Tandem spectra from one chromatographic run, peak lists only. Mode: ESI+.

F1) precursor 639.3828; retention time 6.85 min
89.0587 = 4 | 97.0666 = 3 | 133.0875 = 5 | 163.0740 = 4 | 163.1128 = 4 | 166.0918 = 4 | 177.1086 = 4 | 184.0760 = 4 | 209.0789 = 3 | 249.1190 = 4 | 595.3670 = 3 | 637.3836 = 5 | 637.4479 = 4 | 639.3843 = 100

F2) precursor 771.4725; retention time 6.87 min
89.0617 = 4 | 124.0824 = 2 | 133.0869 = 7 | 137.0590 = 2 | 144.0825 = 2 | 166.0931 = 2 | 177.0892 = 2 | 177.1130 = 2 | 247.2094 = 3 | 291.2355 = 3 | 292.2411 = 2 | 683.4213 = 1 | 705.4235 = 1 | 771.4663 = 100

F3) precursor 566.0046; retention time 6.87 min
121.0698 = 15 | 123.0813 = 13 | 133.0875 = 14 | 177.1143 = 12 | 181.0848 = 27 | 247.2078 = 13 | 277.1412 = 12 | 451.2395 = 12 | 537.2533 = 15 | 550.2530 = 21 | 563.3881 = 14 | 563.9881 = 17 | 564.3224 = 13 | 566.0024 = 100

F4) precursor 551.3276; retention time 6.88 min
89.0618 = 10 | 123.0421 = 19 | 151.0740 = 8 | 165.0939 = 8 | 197.0793 = 8 | 451.2292 = 8 | 507.2374 = 11 | 522.2349 = 9 | 523.2741 = 19 | 524.2833 = 11 | 525.2894 = 12 | 549.3196 = 20 | 549.6550 = 9 | 551.3273 = 100

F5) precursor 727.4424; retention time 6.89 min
89.0617 = 3 | 102.0709 = 2 | 123.0420 = 2 | 133.0864 = 6 | 137.0598 = 2 | 165.0903 = 2 | 177.1149 = 4 | 247.2091 = 2 | 271.1161 = 1 | 291.2340 = 2 | 425.2169 = 1 | 724.4404 = 2 | 724.9291 = 1 | 727.4400 = 100

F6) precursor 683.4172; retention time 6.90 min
85.1037 = 1 | 89.0603 = 3 | 123.0419 = 2 | 124.0823 = 1 | 133.0873 = 5 | 177.1148 = 2 | 181.0851 = 1 | 193.0829 = 2 | 237.1124 = 2 | 247.2059 = 3 | 291.2351 = 2 | 640.3805 = 1 | 680.9071 = 1 | 683.4142 = 100

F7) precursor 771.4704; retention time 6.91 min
89.0615 = 3 | 123.0434 = 4 | 133.0888 = 6 | 137.0573 = 3 | 138.0666 = 3 | 197.0783 = 3 | 209.0779 = 3 | 253.1092 = 3 | 269.1349 = 2 | 451.2422 = 3 | 705.4293 = 2 | 727.4404 = 2 | 727.9343 = 2 | 771.4687 = 100

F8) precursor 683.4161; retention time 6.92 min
89.0613 = 4 | 121.0646 = 3 | 123.0424 = 3 | 133.0864 = 2 | 181.0849 = 3 | 193.0854 = 2 | 197.0785 = 2 | 209.0828 = 3 | 211.0976 = 2 | 237.1102 = 2 | 265.1125 = 2 | 295.1544 = 2 | 680.9015 = 2 | 683.4149 = 100

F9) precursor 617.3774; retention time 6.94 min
123.0424 = 11 | 133.0871 = 6 | 331.9571 = 9 | 351.9600 = 6 | 353.9617 = 6 | 393.9737 = 13 | 413.9805 = 9 | 415.9794 = 7 | 455.9923 = 14 | 475.9994 = 14 | 477.9944 = 29 | 540.0106 = 55 | 558.0240 = 28 | 617.3743 = 100

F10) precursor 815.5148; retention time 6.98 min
123.0416 = 3 | 137.0572 = 3 | 181.0858 = 5 | 193.0809 = 3 | 197.0789 = 6 | 209.0789 = 3 | 211.0925 = 2 | 251.1280 = 2 | 253.1049 = 4 | 269.1371 = 2 | 325.1602 = 3 | 341.1560 = 3 | 399.2074 = 3 | 815.5148 = 100

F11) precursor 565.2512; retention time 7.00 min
123.0432 = 2 | 177.0878 = 1 | 181.0836 = 1 | 184.0782 = 2 | 193.0853 = 2 | 277.1080 = 2 | 323.1493 = 1 | 377.2691 = 2 | 506.2346 = 4 | 519.2405 = 2 | 521.2556 = 2 | 537.2576 = 3 | 550.2589 = 2 | 565.2498 = 100

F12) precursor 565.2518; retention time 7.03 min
85.0664 = 3 | 123.0418 = 6 | 137.0573 = 4 | 197.0790 = 3 | 223.0940 = 3 | 323.1481 = 3 | 393.2308 = 3 | 493.2649 = 3 | 506.2427 = 5 | 521.2509 = 4 | 537.2536 = 6 | 538.2710 = 3 | 563.3758 = 3 | 565.2505 = 100

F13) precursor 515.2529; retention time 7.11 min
123.0430 = 100 | 123.0798 = 69 | 138.0434 = 30 | 149.0609 = 38 | 165.0511 = 55 | 181.0850 = 98 | 191.0708 = 38 | 195.0977 = 39 | 197.0779 = 57 | 223.0982 = 39 | 235.1340 = 35 | 255.1215 = 37 | 309.1440 = 35 | 513.3079 = 39

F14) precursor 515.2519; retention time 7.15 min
121.0614 = 39 | 123.0423 = 100 | 137.0589 = 52 | 165.0925 = 29 | 181.0862 = 83 | 195.0985 = 47 | 197.0793 = 43 | 209.0798 = 55 | 237.1126 = 75 | 255.1214 = 65 | 267.1229 = 29 | 269.1371 = 40 | 295.1530 = 31 | 325.1719 = 30

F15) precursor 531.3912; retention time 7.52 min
123.0434 = 13 | 137.0602 = 5 | 138.0660 = 4 | 169.0874 = 3 | 181.0868 = 4 | 195.1016 = 4 | 197.0815 = 5 | 209.0815 = 5 | 211.0957 = 4 | 237.1117 = 3 | 255.1255 = 6 | 267.1248 = 7 | 279.1254 = 3 | 531.3915 = 100

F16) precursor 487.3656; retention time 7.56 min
97.0655 = 6 | 109.1022 = 5 | 121.0632 = 4 | 123.0442 = 8 | 123.0810 = 4 | 137.0610 = 5 | 183.0586 = 4 | 197.0810 = 10 | 209.0797 = 4 | 223.0951 = 5 | 329.1708 = 4 | 484.2541 = 4 | 487.3633 = 100

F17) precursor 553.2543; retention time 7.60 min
123.0438 = 12 | 181.0838 = 6 | 209.0785 = 6 | 463.2554 = 7 | 481.2608 = 16 | 482.2636 = 6 | 509.2610 = 35 | 510.2631 = 9 | 524.2534 = 9 | 525.2564 = 26 | 526.2571 = 9 | 535.2394 = 10 | 551.2709 = 63 | 553.2502 = 100

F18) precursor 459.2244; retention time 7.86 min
97.0682 = 4 | 121.0653 = 8 | 123.0408 = 21 | 137.0580 = 9 | 179.0697 = 8 | 181.0859 = 8 | 183.0655 = 11 | 195.1011 = 6 | 197.0804 = 7 | 209.0792 = 5 | 255.1251 = 8 | 269.1385 = 7 | 403.3180 = 10 | 457.3543 = 100

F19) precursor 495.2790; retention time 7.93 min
123.0425 = 3 | 123.0828 = 3 | 193.0891 = 2 | 209.0786 = 2 | 235.1345 = 2 | 237.1108 = 6 | 251.1303 = 2 | 421.2413 = 3 | 436.2688 = 5 | 437.2722 = 3 | 466.2397 = 2 | 480.2581 = 3 | 493.2470 = 2 | 495.2797 = 100

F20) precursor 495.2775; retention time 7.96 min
123.0430 = 9 | 181.0823 = 4 | 197.0795 = 4 | 209.0799 = 6 | 221.1169 = 4 | 235.1328 = 3 | 237.1129 = 7 | 293.1367 = 4 | 407.2241 = 3 | 436.2654 = 9 | 441.2245 = 4 | 466.2368 = 4 | 493.3636 = 4 | 495.2798 = 100

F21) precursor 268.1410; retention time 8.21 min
194.0865 = 16 | 195.0932 = 35 | 197.1099 = 19 | 201.0939 = 17 | 202.0994 = 35 | 203.1080 = 40 | 204.1158 = 18 | 209.1089 = 50 | 210.1167 = 30 | 216.0981 = 25 | 217.1043 = 13 | 224.1311 = 20 | 231.1405 = 17 | 238.1301 = 100

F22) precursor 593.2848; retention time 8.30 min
137.0600 = 3 | 181.0837 = 3 | 209.0794 = 4 | 211.0947 = 3 | 237.1094 = 4 | 255.1249 = 3 | 269.1358 = 3 | 279.1239 = 4 | 309.1289 = 3 | 533.2593 = 39 | 534.2632 = 15 | 591.2933 = 4 | 591.3423 = 3 | 593.2813 = 100

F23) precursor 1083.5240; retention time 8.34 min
535.2760 = 100 | 536.2794 = 37 | 537.2876 = 16 | 538.2921 = 4

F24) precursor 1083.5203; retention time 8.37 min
535.2756 = 100 | 536.2791 = 38 | 537.2883 = 24 | 538.2947 = 7

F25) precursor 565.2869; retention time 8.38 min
163.0726 = 8 | 165.0533 = 7 | 181.0837 = 10 | 193.0849 = 11 | 209.0793 = 13 | 223.0961 = 8 | 253.1065 = 8 | 255.1230 = 9 | 267.1225 = 8 | 282.2811 = 18 | 310.3140 = 12 | 563.3223 = 9 | 563.4062 = 11 | 565.2862 = 100

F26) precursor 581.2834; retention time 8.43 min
123.0439 = 22 | 137.0576 = 26 | 181.0867 = 16 | 193.0853 = 14 | 195.1015 = 15 | 209.0798 = 13 | 255.1242 = 12 | 311.1515 = 15 | 323.1477 = 14 | 339.1450 = 16 | 550.2631 = 16 | 553.2893 = 15 | 579.3492 = 12 | 581.2820 = 100

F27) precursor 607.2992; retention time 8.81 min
123.0422 = 13 | 137.0588 = 9 | 179.0696 = 6 | 181.0845 = 7 | 193.0868 = 6 | 197.0798 = 12 | 209.0805 = 7 | 221.1147 = 6 | 329.1589 = 5 | 547.2758 = 32 | 548.2762 = 9 | 549.2798 = 5 | 605.4584 = 9 | 607.2968 = 100

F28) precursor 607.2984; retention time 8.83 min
123.0415 = 6 | 137.0598 = 4 | 181.0866 = 5 | 211.0955 = 4 | 251.1255 = 4 | 255.1231 = 3 | 329.1610 = 4 | 460.2316 = 4 | 547.2773 = 26 | 548.2803 = 9 | 549.2864 = 4 | 605.3206 = 4 | 605.4600 = 7 | 607.2969 = 100

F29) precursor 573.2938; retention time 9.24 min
123.0426 = 100 | 137.0584 = 33 | 139.0735 = 22 | 181.0845 = 52 | 193.0865 = 17 | 195.0964 = 20 | 197.0791 = 35 | 209.0804 = 28 | 237.1096 = 39 | 253.1435 = 37 | 255.1206 = 32 | 329.1579 = 25 | 571.4732 = 36 | 573.2979 = 21

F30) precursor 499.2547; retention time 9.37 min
123.0428 = 100 | 179.0684 = 20 | 179.1074 = 30 | 181.0838 = 46 | 183.0638 = 31 | 193.0836 = 21 | 195.1010 = 36 | 197.0823 = 22 | 209.0795 = 31 | 235.1338 = 31 | 237.1109 = 56 | 255.1233 = 34 | 267.1233 = 23 | 295.1565 = 29

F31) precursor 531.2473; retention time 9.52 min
123.0429 = 100 | 137.0582 = 60 | 179.0699 = 37 | 181.0846 = 35 | 197.0785 = 44 | 209.0786 = 21 | 211.0952 = 37 | 223.0947 = 25 | 237.1098 = 31 | 251.1261 = 26 | 255.1226 = 52 | 267.1234 = 26 | 529.2623 = 26 | 529.4230 = 31

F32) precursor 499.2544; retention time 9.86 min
121.0636 = 22 | 123.0420 = 100 | 137.0574 = 28 | 177.0901 = 21 | 179.0709 = 27 | 179.1050 = 23 | 181.0847 = 53 | 183.0647 = 26 | 195.1001 = 33 | 209.0784 = 21 | 237.1107 = 54 | 251.1265 = 20 | 255.1239 = 45 | 499.2533 = 25

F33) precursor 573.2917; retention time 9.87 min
123.0430 = 76 | 137.0573 = 66 | 181.0847 = 100 | 195.1009 = 58 | 197.0793 = 59 | 235.1329 = 30 | 237.1102 = 53 | 253.1424 = 32 | 255.1211 = 47 | 295.1526 = 39 | 311.1466 = 30 | 313.1641 = 34 | 329.1581 = 48 | 571.4748 = 30

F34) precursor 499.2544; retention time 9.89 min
123.0420 = 100 | 137.0589 = 56 | 177.0873 = 37 | 179.0691 = 41 | 179.1051 = 56 | 181.0852 = 80 | 195.0999 = 62 | 197.0789 = 42 | 209.0801 = 37 | 223.0938 = 40 | 237.1120 = 61 | 251.1269 = 39 | 255.1227 = 57 | 311.1485 = 32

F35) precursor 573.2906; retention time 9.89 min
123.0422 = 100 | 137.0576 = 31 | 179.0707 = 25 | 181.0850 = 66 | 195.0996 = 43 | 197.0796 = 53 | 209.0787 = 51 | 237.1118 = 70 | 255.1233 = 47 | 269.1373 = 27 | 295.1554 = 27 | 329.1571 = 39 | 571.4800 = 31 | 573.2983 = 29

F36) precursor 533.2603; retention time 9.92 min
121.0633 = 31 | 123.0431 = 100 | 137.0579 = 58 | 181.0841 = 46 | 193.0880 = 31 | 197.0802 = 76 | 211.0949 = 39 | 223.0959 = 36 | 237.1094 = 32 | 255.1218 = 70 | 269.1391 = 33 | 530.4676 = 62 | 531.3694 = 41 | 531.4681 = 34

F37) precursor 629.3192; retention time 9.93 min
123.0427 = 100 | 137.0595 = 44 | 181.0842 = 67 | 193.0848 = 38 | 195.1008 = 42 | 197.0788 = 38 | 211.0968 = 35 | 237.1120 = 49 | 255.1222 = 48 | 295.1542 = 40 | 313.1667 = 34 | 329.1602 = 73 | 341.1589 = 44 | 627.5297 = 35

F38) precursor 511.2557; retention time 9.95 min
123.0425 = 100 | 123.0821 = 21 | 137.0571 = 46 | 181.0845 = 59 | 197.0788 = 27 | 209.0800 = 36 | 221.1158 = 32 | 223.0945 = 26 | 237.1122 = 43 | 267.1207 = 55 | 295.1546 = 22 | 325.1654 = 24 | 381.1927 = 23 | 511.2585 = 25

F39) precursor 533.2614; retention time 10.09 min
123.0423 = 100 | 123.0808 = 25 | 137.0579 = 39 | 181.0850 = 32 | 183.0639 = 22 | 193.0851 = 27 | 195.1016 = 22 | 197.0810 = 39 | 209.0780 = 25 | 211.0942 = 24 | 255.1219 = 45 | 531.2867 = 21 | 531.3793 = 28 | 531.4395 = 21

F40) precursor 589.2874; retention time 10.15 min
123.0422 = 100 | 137.0561 = 56 | 181.0842 = 49 | 193.0839 = 28 | 195.1006 = 46 | 197.0784 = 58 | 209.0793 = 38 | 211.0974 = 30 | 237.1126 = 39 | 253.1061 = 25 | 255.1191 = 40 | 329.1604 = 52 | 587.4017 = 24 | 587.5047 = 24

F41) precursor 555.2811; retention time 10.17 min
123.0426 = 100 | 137.0575 = 38 | 177.0886 = 25 | 179.0689 = 32 | 179.1045 = 25 | 181.0842 = 73 | 195.0986 = 34 | 197.0786 = 47 | 209.0815 = 29 | 237.1100 = 41 | 253.1053 = 28 | 255.1200 = 25 | 309.1343 = 26 | 553.2960 = 37

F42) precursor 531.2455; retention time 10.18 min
123.0430 = 100 | 137.0573 = 52 | 179.0690 = 27 | 181.0865 = 36 | 183.0637 = 22 | 195.0997 = 29 | 197.0796 = 60 | 209.0796 = 37 | 237.1112 = 24 | 255.1245 = 50 | 267.1242 = 23 | 269.1384 = 26 | 341.1583 = 21 | 529.4554 = 33

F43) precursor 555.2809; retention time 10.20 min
123.0421 = 100 | 137.0585 = 45 | 181.0849 = 51 | 193.0845 = 37 | 195.1004 = 44 | 197.0781 = 39 | 209.0795 = 40 | 223.0954 = 28 | 235.1324 = 27 | 237.1133 = 44 | 255.1227 = 33 | 295.1517 = 47 | 553.2836 = 29 | 555.2833 = 30

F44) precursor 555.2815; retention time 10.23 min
123.0427 = 100 | 137.0580 = 36 | 177.0897 = 30 | 181.0847 = 82 | 197.0793 = 51 | 209.0795 = 40 | 237.1117 = 33 | 251.1267 = 31 | 253.1034 = 36 | 255.1229 = 35 | 293.1378 = 29 | 311.1493 = 28 | 553.2769 = 28 | 555.2790 = 30

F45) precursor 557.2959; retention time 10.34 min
123.0420 = 100 | 137.0578 = 80 | 181.0844 = 81 | 183.0642 = 33 | 195.0994 = 56 | 197.0795 = 57 | 209.0795 = 51 | 223.0965 = 50 | 237.1120 = 72 | 255.1228 = 40 | 295.1519 = 58 | 311.1493 = 52 | 313.1619 = 37 | 555.3202 = 32

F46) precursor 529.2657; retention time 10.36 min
123.0423 = 100 | 137.0578 = 44 | 181.0844 = 52 | 193.0862 = 33 | 195.1001 = 49 | 197.0782 = 38 | 209.0779 = 54 | 211.0939 = 27 | 221.1145 = 24 | 223.0945 = 38 | 237.1096 = 33 | 251.1279 = 24 | 255.1212 = 56 | 267.1208 = 28

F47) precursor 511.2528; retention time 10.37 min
123.0427 = 100 | 179.0684 = 43 | 181.0843 = 33 | 193.0853 = 49 | 209.0781 = 53 | 221.1157 = 28 | 223.0962 = 46 | 237.1107 = 48 | 267.1196 = 35 | 325.1631 = 26 | 509.2417 = 30 | 509.2755 = 31 | 509.3116 = 26 | 511.2511 = 26

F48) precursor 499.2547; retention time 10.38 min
123.0430 = 100 | 137.0576 = 35 | 179.0687 = 25 | 181.0847 = 63 | 193.0848 = 22 | 195.1018 = 36 | 197.0795 = 27 | 209.0794 = 35 | 223.0981 = 24 | 235.1324 = 33 | 237.1124 = 62 | 251.1280 = 26 | 255.1209 = 43 | 295.1540 = 28

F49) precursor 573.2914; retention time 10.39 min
121.0641 = 25 | 123.0431 = 67 | 137.0582 = 46 | 181.0856 = 47 | 183.0634 = 23 | 195.1009 = 45 | 197.0796 = 47 | 211.0941 = 27 | 223.0965 = 27 | 237.1110 = 38 | 253.1053 = 31 | 255.1219 = 48 | 329.1597 = 43 | 571.5123 = 100

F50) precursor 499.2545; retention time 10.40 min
121.0631 = 31 | 123.0428 = 100 | 181.0842 = 91 | 193.0825 = 33 | 195.0997 = 35 | 197.0804 = 39 | 209.0800 = 36 | 223.0949 = 39 | 237.1108 = 65 | 251.1261 = 33 | 255.1208 = 52 | 295.1519 = 41 | 309.1686 = 33 | 497.2747 = 36

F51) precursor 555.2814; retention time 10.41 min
123.0425 = 100 | 137.0592 = 32 | 179.0682 = 30 | 181.0842 = 49 | 197.0793 = 31 | 209.0796 = 37 | 235.1320 = 32 | 237.1108 = 44 | 251.1261 = 31 | 255.1237 = 31 | 295.1512 = 38 | 309.1689 = 33 | 311.1480 = 33 | 555.2853 = 35

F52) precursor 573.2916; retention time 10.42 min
123.0413 = 85 | 137.0586 = 58 | 179.0693 = 31 | 181.0838 = 77 | 183.0636 = 30 | 195.1015 = 40 | 197.0820 = 57 | 209.0801 = 31 | 237.1119 = 45 | 255.1217 = 59 | 313.1643 = 37 | 329.1597 = 67 | 571.5114 = 100 | 573.2948 = 41

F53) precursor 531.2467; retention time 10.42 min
123.0422 = 100 | 137.0585 = 65 | 179.0682 = 35 | 181.0852 = 56 | 193.0846 = 40 | 195.1000 = 28 | 197.0796 = 63 | 209.0809 = 31 | 211.0949 = 41 | 237.1093 = 25 | 255.1221 = 55 | 283.1194 = 28 | 529.2655 = 32 | 529.4203 = 26

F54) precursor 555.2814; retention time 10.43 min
123.0433 = 100 | 137.0585 = 42 | 179.0691 = 24 | 181.0844 = 62 | 195.1005 = 36 | 197.0777 = 27 | 209.0794 = 33 | 223.0949 = 31 | 237.1110 = 34 | 251.1253 = 30 | 255.1223 = 26 | 295.1541 = 32 | 311.1492 = 27 | 553.2943 = 26

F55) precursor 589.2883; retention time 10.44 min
123.0424 = 100 | 137.0582 = 63 | 181.0845 = 69 | 183.0637 = 31 | 195.0993 = 36 | 197.0791 = 69 | 209.0810 = 39 | 237.1092 = 28 | 251.1266 = 29 | 255.1216 = 45 | 311.1485 = 45 | 329.1594 = 58 | 587.3036 = 26 | 587.5005 = 31

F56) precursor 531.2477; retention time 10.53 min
123.0427 = 100 | 137.0593 = 68 | 179.0670 = 33 | 181.0858 = 35 | 193.0835 = 25 | 195.1007 = 43 | 197.0801 = 57 | 209.0794 = 36 | 237.1111 = 33 | 255.1214 = 75 | 267.1213 = 50 | 269.1380 = 25 | 529.4232 = 25 | 529.4512 = 25

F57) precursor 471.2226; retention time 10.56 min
123.0432 = 100 | 137.0577 = 31 | 181.0837 = 60 | 193.0860 = 28 | 195.0988 = 37 | 197.0772 = 44 | 207.1003 = 28 | 209.0790 = 97 | 223.0946 = 37 | 237.1107 = 35 | 255.1228 = 39 | 267.1239 = 24 | 281.1405 = 23 | 325.1648 = 23

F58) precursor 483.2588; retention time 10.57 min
123.0426 = 100 | 163.0746 = 35 | 181.0845 = 83 | 195.1004 = 47 | 197.0808 = 35 | 209.0788 = 37 | 221.1156 = 35 | 223.0945 = 39 | 235.1317 = 44 | 237.1104 = 74 | 251.1272 = 32 | 255.1232 = 38 | 295.1523 = 34 | 481.2686 = 38

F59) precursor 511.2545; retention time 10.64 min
121.0638 = 29 | 123.0426 = 100 | 137.0595 = 33 | 181.0859 = 63 | 193.0856 = 60 | 195.0997 = 44 | 197.0807 = 44 | 209.0811 = 50 | 237.1111 = 51 | 251.1261 = 46 | 267.1211 = 36 | 269.1350 = 27 | 279.1228 = 27 | 509.2628 = 37

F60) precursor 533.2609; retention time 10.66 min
123.0430 = 100 | 137.0586 = 48 | 165.0535 = 21 | 179.0683 = 25 | 181.0843 = 29 | 183.0634 = 22 | 197.0802 = 70 | 211.0954 = 31 | 237.1106 = 20 | 255.1212 = 76 | 269.1374 = 24 | 271.1179 = 20 | 531.4100 = 24 | 533.2686 = 21

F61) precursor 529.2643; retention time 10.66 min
123.0431 = 100 | 137.0580 = 47 | 179.0675 = 27 | 181.0844 = 47 | 183.0658 = 19 | 193.0846 = 21 | 195.1010 = 27 | 197.0802 = 47 | 209.0788 = 33 | 211.0941 = 35 | 237.1102 = 27 | 255.1210 = 39 | 267.1206 = 38 | 529.2712 = 26

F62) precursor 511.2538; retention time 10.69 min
121.0639 = 30 | 123.0423 = 100 | 137.0570 = 39 | 181.0849 = 55 | 193.0861 = 41 | 195.0988 = 25 | 197.0789 = 29 | 209.0801 = 52 | 223.0954 = 27 | 237.1114 = 55 | 267.1240 = 40 | 295.1552 = 30 | 509.2464 = 24 | 511.2496 = 22

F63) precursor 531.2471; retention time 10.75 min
123.0434 = 100 | 137.0585 = 55 | 181.0849 = 67 | 183.0642 = 31 | 195.0994 = 57 | 197.0801 = 63 | 209.0784 = 38 | 211.0950 = 53 | 237.1100 = 33 | 253.1058 = 26 | 255.1231 = 57 | 267.1216 = 32 | 529.2656 = 35 | 529.4658 = 27

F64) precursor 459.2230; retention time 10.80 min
121.0634 = 30 | 123.0421 = 100 | 137.0586 = 65 | 138.0638 = 21 | 165.0530 = 20 | 179.0693 = 19 | 181.0845 = 55 | 183.0642 = 61 | 193.0846 = 27 | 197.0790 = 56 | 237.1109 = 26 | 255.1216 = 66 | 269.1363 = 49 | 329.1583 = 26

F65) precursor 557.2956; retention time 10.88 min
123.0426 = 100 | 137.0583 = 55 | 181.0853 = 63 | 193.0849 = 27 | 195.1009 = 45 | 197.0807 = 31 | 209.0795 = 38 | 211.0965 = 29 | 223.0959 = 38 | 235.1312 = 29 | 237.1106 = 38 | 251.1253 = 32 | 255.1230 = 36 | 557.2964 = 31

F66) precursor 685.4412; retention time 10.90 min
123.0430 = 6 | 137.0588 = 4 | 181.0864 = 5 | 195.1005 = 3 | 197.0794 = 4 | 209.0803 = 4 | 237.1106 = 4 | 253.1055 = 3 | 255.1230 = 4 | 295.1547 = 3 | 329.1595 = 4 | 343.1765 = 3 | 369.1886 = 2 | 685.4413 = 100

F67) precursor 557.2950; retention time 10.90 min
123.0422 = 100 | 137.0580 = 48 | 181.0844 = 76 | 193.0847 = 30 | 195.0996 = 39 | 197.0800 = 46 | 209.0807 = 29 | 223.0952 = 25 | 237.1101 = 70 | 255.1200 = 37 | 295.1535 = 51 | 311.1486 = 37 | 555.3073 = 29 | 557.3000 = 26

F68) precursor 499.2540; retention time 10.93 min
123.0427 = 98 | 137.0587 = 38 | 165.0542 = 42 | 179.1053 = 38 | 181.0842 = 100 | 183.0634 = 36 | 195.1004 = 60 | 197.0807 = 42 | 209.0789 = 37 | 235.1319 = 34 | 237.1121 = 61 | 253.1064 = 33 | 255.1204 = 67 | 309.1674 = 37

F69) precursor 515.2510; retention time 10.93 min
123.0424 = 100 | 137.0584 = 45 | 179.0695 = 23 | 181.0853 = 65 | 183.0650 = 27 | 193.0854 = 32 | 195.0988 = 36 | 197.0802 = 42 | 209.0782 = 28 | 223.0946 = 23 | 237.1125 = 46 | 251.1280 = 24 | 255.1198 = 45 | 513.2670 = 30

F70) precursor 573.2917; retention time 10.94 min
121.0638 = 30 | 123.0425 = 100 | 137.0581 = 57 | 179.0692 = 31 | 181.0844 = 89 | 195.1010 = 52 | 197.0797 = 73 | 209.0803 = 28 | 237.1117 = 54 | 255.1206 = 60 | 295.1519 = 29 | 311.1491 = 36 | 313.1642 = 35 | 329.1613 = 45

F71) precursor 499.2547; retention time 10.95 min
123.0425 = 100 | 137.0586 = 41 | 179.0700 = 40 | 181.0840 = 62 | 193.0855 = 33 | 195.1001 = 45 | 197.0786 = 44 | 209.0813 = 34 | 223.0964 = 46 | 235.1340 = 29 | 237.1114 = 53 | 251.1262 = 28 | 255.1222 = 43 | 295.1516 = 31

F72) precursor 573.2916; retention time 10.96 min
123.0423 = 100 | 137.0565 = 41 | 179.0687 = 26 | 181.0849 = 73 | 183.0638 = 26 | 195.1010 = 51 | 197.0804 = 48 | 209.0791 = 41 | 211.0953 = 36 | 237.1122 = 49 | 239.1270 = 32 | 255.1225 = 39 | 329.1591 = 30 | 571.3074 = 25

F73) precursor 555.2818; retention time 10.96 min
123.0427 = 100 | 137.0578 = 40 | 181.0843 = 55 | 193.0856 = 24 | 195.1017 = 41 | 197.0784 = 33 | 209.0808 = 26 | 223.0952 = 28 | 237.1114 = 58 | 251.1268 = 34 | 253.1442 = 23 | 295.1530 = 44 | 311.1499 = 30 | 553.2954 = 29

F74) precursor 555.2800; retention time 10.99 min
123.0425 = 100 | 137.0590 = 55 | 181.0850 = 72 | 193.0847 = 34 | 195.1007 = 50 | 197.0788 = 35 | 209.0793 = 42 | 235.1325 = 39 | 237.1124 = 61 | 239.1257 = 34 | 251.1244 = 34 | 255.1225 = 34 | 295.1545 = 39 | 555.2830 = 33

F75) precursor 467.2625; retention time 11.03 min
123.0425 = 100 | 137.0603 = 38 | 163.0738 = 34 | 179.0672 = 33 | 181.0850 = 55 | 193.0844 = 46 | 195.0986 = 34 | 209.0803 = 54 | 223.0960 = 65 | 237.1101 = 74 | 293.1376 = 31 | 295.1533 = 44 | 465.2463 = 55 | 467.2594 = 46

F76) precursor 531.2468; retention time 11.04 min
123.0429 = 100 | 137.0579 = 75 | 179.0696 = 36 | 181.0843 = 60 | 193.0860 = 28 | 195.1010 = 30 | 197.0800 = 63 | 209.0790 = 45 | 211.0949 = 31 | 223.0947 = 32 | 237.1115 = 29 | 255.1222 = 66 | 267.1220 = 31 | 529.4146 = 33

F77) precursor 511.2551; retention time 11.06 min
123.0426 = 100 | 137.0576 = 40 | 163.0742 = 20 | 181.0843 = 49 | 193.0840 = 37 | 195.1022 = 21 | 197.0799 = 26 | 209.0796 = 50 | 211.0961 = 20 | 221.1162 = 27 | 223.0950 = 26 | 235.1329 = 24 | 237.1105 = 40 | 267.1229 = 25

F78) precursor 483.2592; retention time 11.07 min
123.0427 = 100 | 137.0590 = 35 | 181.0854 = 67 | 193.0846 = 33 | 195.1003 = 42 | 197.0795 = 40 | 209.0804 = 50 | 223.0942 = 42 | 235.1303 = 41 | 237.1113 = 88 | 255.1214 = 41 | 295.1520 = 38 | 481.2456 = 35 | 483.2555 = 49

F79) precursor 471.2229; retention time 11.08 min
121.0643 = 30 | 123.0419 = 100 | 137.0576 = 37 | 181.0849 = 62 | 193.0839 = 35 | 197.0800 = 31 | 207.1024 = 28 | 209.0796 = 75 | 223.0964 = 28 | 255.1198 = 29 | 267.1225 = 36 | 281.1360 = 26 | 283.1158 = 25 | 469.2411 = 30

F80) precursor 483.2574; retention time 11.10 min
123.0419 = 100 | 137.0573 = 36 | 179.0691 = 53 | 181.0845 = 77 | 195.1022 = 40 | 197.0798 = 47 | 209.0791 = 35 | 223.0950 = 47 | 235.1331 = 34 | 237.1108 = 70 | 255.1199 = 35 | 295.1545 = 53 | 481.2449 = 34 | 483.2575 = 42

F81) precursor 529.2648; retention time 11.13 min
123.0424 = 100 | 137.0591 = 36 | 179.0684 = 34 | 181.0845 = 61 | 195.1009 = 31 | 197.0798 = 53 | 209.0797 = 42 | 211.0957 = 29 | 223.0957 = 32 | 237.1097 = 38 | 253.1034 = 30 | 255.1225 = 33 | 267.1226 = 42 | 527.2868 = 31

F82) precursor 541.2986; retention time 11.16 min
123.0423 = 100 | 137.0575 = 47 | 179.0690 = 35 | 181.0848 = 82 | 195.1013 = 32 | 197.0784 = 42 | 209.0810 = 39 | 237.1096 = 63 | 255.1220 = 38 | 267.1236 = 34 | 283.2832 = 35 | 295.1529 = 65 | 539.2800 = 34 | 541.3024 = 33

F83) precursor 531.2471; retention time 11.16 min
123.0421 = 100 | 137.0571 = 43 | 165.0535 = 23 | 181.0844 = 48 | 193.0855 = 23 | 195.1020 = 29 | 197.0794 = 65 | 209.0795 = 46 | 211.0935 = 29 | 237.1100 = 31 | 253.1064 = 23 | 255.1204 = 62 | 267.1227 = 27 | 271.1173 = 29

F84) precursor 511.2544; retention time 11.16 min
123.0430 = 100 | 137.0594 = 29 | 181.0850 = 62 | 193.0843 = 34 | 195.1022 = 28 | 197.0787 = 31 | 209.0801 = 53 | 235.1313 = 43 | 237.1114 = 56 | 251.1280 = 40 | 255.1210 = 28 | 267.1213 = 42 | 509.2474 = 35 | 511.2506 = 39

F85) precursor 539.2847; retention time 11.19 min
123.0429 = 25 | 137.0582 = 10 | 181.0864 = 23 | 193.0842 = 12 | 209.0803 = 11 | 235.1301 = 12 | 237.1122 = 18 | 281.2953 = 16 | 282.2811 = 100 | 283.2835 = 22 | 295.1536 = 11 | 299.3059 = 16 | 537.2643 = 14 | 539.2855 = 11

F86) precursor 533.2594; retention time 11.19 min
123.0422 = 92 | 137.0588 = 47 | 181.0842 = 47 | 193.0854 = 26 | 195.0995 = 26 | 197.0792 = 44 | 209.0788 = 25 | 211.0952 = 21 | 237.1104 = 25 | 251.1292 = 24 | 255.1193 = 55 | 281.2959 = 21 | 282.2816 = 100 | 531.3787 = 21

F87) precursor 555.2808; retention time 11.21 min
123.0423 = 100 | 137.0581 = 35 | 165.0528 = 27 | 181.0842 = 71 | 195.1000 = 58 | 197.0779 = 36 | 209.0777 = 36 | 237.1125 = 56 | 251.1286 = 42 | 255.1209 = 34 | 295.1542 = 37 | 311.1493 = 27 | 553.3019 = 32 | 555.2840 = 32

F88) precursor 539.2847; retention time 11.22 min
123.0424 = 23 | 181.0855 = 16 | 193.0839 = 8 | 195.0996 = 7 | 197.0794 = 8 | 209.0803 = 8 | 223.0947 = 8 | 237.1108 = 13 | 281.2968 = 19 | 282.2811 = 100 | 283.2841 = 21 | 295.1518 = 10 | 299.3083 = 16 | 539.2862 = 9

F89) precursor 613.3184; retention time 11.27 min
123.0426 = 100 | 137.0574 = 54 | 181.0851 = 87 | 195.1006 = 61 | 197.0789 = 37 | 209.0791 = 40 | 237.1098 = 46 | 253.1046 = 35 | 255.1233 = 54 | 295.1552 = 38 | 311.1493 = 45 | 313.1639 = 47 | 329.1581 = 47 | 613.3254 = 37

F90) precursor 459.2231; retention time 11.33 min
121.0622 = 41 | 123.0430 = 100 | 137.0587 = 73 | 138.0637 = 26 | 165.0544 = 27 | 181.0850 = 68 | 183.0642 = 64 | 193.0858 = 22 | 195.1001 = 26 | 197.0805 = 41 | 237.1130 = 23 | 255.1214 = 87 | 269.1364 = 56 | 329.1592 = 32

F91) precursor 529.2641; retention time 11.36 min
123.0431 = 100 | 137.0589 = 49 | 181.0850 = 58 | 193.0846 = 27 | 195.1009 = 32 | 197.0800 = 60 | 209.0790 = 42 | 211.0949 = 32 | 223.0946 = 25 | 255.1202 = 52 | 267.1216 = 30 | 295.1534 = 25 | 325.1644 = 23 | 339.1816 = 24

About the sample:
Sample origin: Ceratotherium simum simum
Instrument: maXis
Preparation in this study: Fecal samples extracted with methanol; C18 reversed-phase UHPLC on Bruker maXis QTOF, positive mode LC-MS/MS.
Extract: methanol
Material: feces
Method: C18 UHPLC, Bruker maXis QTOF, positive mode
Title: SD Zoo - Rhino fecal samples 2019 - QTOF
